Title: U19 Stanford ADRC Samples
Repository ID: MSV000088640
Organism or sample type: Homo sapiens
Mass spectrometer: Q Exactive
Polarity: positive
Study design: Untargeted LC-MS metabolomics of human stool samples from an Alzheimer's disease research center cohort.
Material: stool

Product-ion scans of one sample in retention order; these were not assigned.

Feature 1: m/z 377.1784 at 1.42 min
56.917 , 4 / 56.943 , 3 / 70.065 , 9 / 86.096 , 5 / 107.859 , 5 / 118.947 , 5 / 137.060 , 6 / 199.095 , 7 / 230.028 , 5 / 377.179 , 100.

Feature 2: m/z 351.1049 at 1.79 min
52.010 , 5 / 76.925 , 6 / 80.904 , 6 / 90.977 , 8 / 91.890 , 7 / 120.081 , 13 / 131.117 , 6 / 141.066 , 7 / 154.948 , 7 / 159.077 , 8 / 166.087 , 7 / 167.865 , 6 / 181.841 , 6 / 187.072 , 7 / 196.988 , 6 / 203.104 , 6 / 247.809 , 6 / 294.103 , 7 / 302.106 , 7 / 346.423 , 7 / 351.105 , 100.

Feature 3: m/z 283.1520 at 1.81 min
52.897 , 1 / 70.065 , 2 / 79.084 , 2 / 87.044 , 2 / 89.060 , 4 / 95.049 , 2 / 95.109 , 2 / 101.060 , 2 / 105.070 , 2 / 107.086 , 2 / 109.065 , 3 / 109.102 , 2 / 114.066 , 2 / 121.065 , 2 / 139.075 , 2 / 151.075 , 2 / 153.066 , 2 / 161.059 , 2 / 176.164 , 2 / 194.230 , 2 / 198.113 , 3 / 203.081 , 2 / 243.054 , 3 / 265.142 , 4 / 266.104 , 2 / 283.152 , 100.

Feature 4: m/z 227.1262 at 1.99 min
69.070 , 6 / 71.049 , 6 / 81.070 , 6 / 83.049 , 8 / 86.097 , 7 / 90.977 , 7 / 93.070 , 7 / 95.086 , 6 / 99.044 , 6 / 100.076 , 8 / 101.060 , 5 / 107.086 , 5 / 109.065 , 8 / 109.101 , 13 / 111.081 , 6 / 121.101 , 6 / 123.081 , 14 / 125.060 , 12 / 125.096 , 14 / 126.055 , 6 / 127.076 , 5 / 147.081 , 7 / 149.060 , 6 / 149.096 , 8 / 151.075 , 6 / 151.112 , 8 / 155.070 , 7 / 163.112 , 6 / 163.940 , 5 / 167.070 , 9 / 181.050 , 5 / 182.118 , 5 / 209.117 , 6 / 209.154 , 8 / 210.113 , 15 / 227.126 , 100.

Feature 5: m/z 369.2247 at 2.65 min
70.065 , 2 / 74.879 , 2 / 82.065 , 2 / 84.081 , 3 / 86.096 , 5 / 89.060 , 2 / 95.049 , 4 / 99.044 , 5 / 101.060 , 4 / 109.065 , 5 / 111.081 , 2 / 119.086 , 3 / 120.081 , 4 / 121.102 , 3 / 123.081 , 3 / 125.058 , 2 / 125.096 , 5 / 126.091 , 3 / 127.087 , 5 / 133.065 , 2 / 133.101 , 3 / 135.081 , 3 / 137.096 , 3 / 149.096 , 3 / 151.111 , 2 / 156.014 , 3 / 166.086 , 4 / 206.118 , 2 / 208.097 , 3 / 289.155 , 4 / 307.166 , 4 / 325.176 , 4 / 351.175 , 3 / 351.213 , 5 / 352.212 , 3 / 369.224 , 100.

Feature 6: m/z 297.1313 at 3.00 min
55.055 , 7 / 70.066 , 5 / 71.050 , 6 / 81.070 , 5 / 85.065 , 7 / 93.070 , 7 / 95.049 , 11 / 95.086 , 11 / 97.065 , 6 / 99.044 , 14 / 101.060 , 10 / 107.086 , 9 / 109.065 , 8 / 109.102 , 6 / 111.081 , 5 / 113.060 , 6 / 121.065 , 6 / 123.081 , 14 / 127.076 , 5 / 133.102 , 5 / 135.081 , 8 / 137.096 , 5 / 151.076 , 5 / 153.091 , 6 / 161.096 , 5 / 163.075 , 6 / 165.091 , 6 / 175.112 , 6 / 221.117 , 7 / 232.923 , 5 / 245.117 , 7 / 261.149 , 9 / 263.128 , 5 / 279.159 , 5 / 279.172 , 7 / 297.131 , 100.

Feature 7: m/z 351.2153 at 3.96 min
55.055 , 6 / 64.032 , 4 / 69.034 , 5 / 81.070 , 6 / 89.060 , 7 / 90.977 , 10 / 93.070 , 11 / 95.049 , 9 / 95.086 , 10 / 97.065 , 9 / 101.060 , 5 / 107.086 , 7 / 109.065 , 7 / 109.101 , 8 / 111.081 , 6 / 123.081 , 7 / 135.081 , 9 / 149.060 , 5 / 151.097 , 6 / 155.070 , 8 / 159.117 , 5 / 167.107 , 6 / 173.081 , 6 / 175.870 , 5 / 179.107 , 6 / 180.102 , 6 / 183.102 , 6 / 209.118 , 5 / 211.207 , 5 / 216.971 , 5 / 233.932 , 5 / 243.175 , 5 / 266.293 , 5 / 269.221 , 5 / 289.181 , 5 / 351.215 , 100.

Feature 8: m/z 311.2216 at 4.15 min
55.055 , 14 / 69.070 , 14 / 71.086 , 17 / 79.054 , 12 / 81.070 , 19 / 83.086 , 23 / 85.065 , 16 / 93.070 , 26 / 95.086 , 27 / 97.065 , 11 / 99.081 , 19 / 105.070 , 16 / 107.086 , 27 / 109.065 , 11 / 109.102 , 22 / 113.096 , 16 / 119.086 , 10 / 121.101 , 22 / 123.080 , 12 / 125.096 , 12 / 127.112 , 12 / 133.102 , 15 / 137.096 , 11 / 139.112 , 14 / 147.117 , 14 / 149.096 , 16 / 155.107 , 12 / 165.128 , 13 / 174.900 , 12 / 193.159 , 12 / 248.901 , 32 / 266.911 , 15 / 275.200 , 14 / 277.216 , 16 / 293.211 , 24 / 311.220 , 100.

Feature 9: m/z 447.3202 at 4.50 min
55.055 , 6 / 60.045 , 7 / 67.054 , 8 / 69.070 , 6 / 81.070 , 10 / 83.028 , 7 / 83.049 , 6 / 90.977 , 6 / 91.892 , 8 / 95.086 , 12 / 99.044 , 6 / 107.086 , 6 / 126.914 , 6 / 126.991 , 7 / 129.032 , 5 / 133.065 , 19 / 135.117 , 7 / 147.117 , 7 / 243.789 , 5 / 247.016 , 5 / 272.233 , 6 / 300.160 , 7 / 368.295 , 17 / 371.221 , 10 / 432.311 , 8 / 447.320 , 100.

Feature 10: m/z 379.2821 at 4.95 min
55.055 , 2 / 71.050 , 2 / 75.979 , 2 / 83.049 , 2 / 89.060 , 3 / 90.977 , 5 / 95.086 , 4 / 99.044 , 4 / 109.981 , 2 / 116.948 , 2 / 123.080 , 3 / 134.982 , 3 / 151.097 , 3 / 193.886 , 3 / 232.075 , 4 / 244.009 , 3 / 245.136 , 3 / 259.994 , 2 / 269.009 , 2 / 301.794 , 3 / 379.282 , 100.

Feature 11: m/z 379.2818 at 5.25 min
73.065 , 3 / 80.110 , 3 / 89.060 , 4 / 90.977 , 7 / 91.892 , 3 / 93.070 , 3 / 95.085 , 6 / 103.914 , 3 / 135.117 , 3 / 175.016 , 12 / 291.862 , 4 / 338.109 , 5 / 365.970 , 4 / 379.282 , 100.

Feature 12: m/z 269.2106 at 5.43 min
55.055 , 6 / 57.034 , 5 / 57.070 , 13 / 60.078 , 4 / 69.070 , 11 / 81.070 , 8 / 83.086 , 10 / 95.086 , 12 / 97.065 , 5 / 97.101 , 7 / 98.984 , 5 / 109.101 , 4 / 110.990 , 4 / 111.117 , 4 / 121.101 , 6 / 123.042 , 5 / 123.117 , 8 / 184.100 , 9 / 225.144 , 4 / 228.145 , 5 / 252.205 , 6 / 269.209 , 100.

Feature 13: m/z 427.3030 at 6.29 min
60.934 , 7 / 69.008 , 6 / 89.060 , 9 / 90.977 , 14 / 95.086 , 9 / 130.065 , 8 / 145.141 , 7 / 151.936 , 7 / 165.091 , 7 / 255.758 , 7 / 264.004 , 7 / 277.216 , 10 / 306.158 , 7 / 320.738 , 8 / 324.326 , 10 / 354.174 , 8 / 368.720 , 8 / 397.794 , 7 / 427.303 , 100.
